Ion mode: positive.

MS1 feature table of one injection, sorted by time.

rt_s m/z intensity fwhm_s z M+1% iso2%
181 433.255 4.3e3 3 - - -
181 198.940 1.7e4 1 - - -
181 188.919 1.3e4 2 - - -
181 194.153 1.1e4 115 - - -
181 280.097 9.6e3 2 - - -
181 393.218 9.0e3 2 - - -
181 231.907 7.8e3 13 - - -
181 809.431 3.2e4 2 2 82 -
181 552.609 1.5e4 2 3 91 -
181 507.771 8.5e3 3 2 64 -
181 743.912 6.8e3 3 2 88 -
181 414.707 5.0e3 3 2 45 -
181 828.905 4.8e3 2 - - -
181 414.959 4.6e3 2 - - -
182 496.279 1.6e4 2 3 74 -
182 257.979 8.5e3 32 - - -
182 482.548 5.2e3 3 3 47 -
182 472.769 2.0e4 3 2 51 -
182 608.384 8.7e3 2 1 31 -
182 617.590 5.6e3 3 2 48 -
182 482.221 5.3e3 3 - - -
182 553.950 1.5e4 3 3 90 -
182 760.882 7.8e3 2 2 76 -
182 830.416 5.8e3 2 2 90 -
182 613.337 4.2e3 2 - - -
183 501.943 6.0e3 3 3 72 -
183 646.847 2.7e4 2 2 69 -
184 779.894 7.5e3 3 2 88 -
184 444.217 5.4e3 2 3 72 -
184 478.294 4.7e3 3 - - -
184 520.268 2.1e4 2 3 79 -
184 532.917 4.6e3 2 3 80 -
184 540.043 6.4e3 1 - - -
184 539.790 5.9e3 3 - - -
185 515.420 4.4e4 2 1 28 5
185 546.293 7.6e3 3 1 31 -
185 408.212 5.5e3 2 - - -
185 491.941 1.1e4 3 3 82 -
185 571.262 5.7e3 3 2 51 -
185 558.270 5.1e3 2 3 82 -
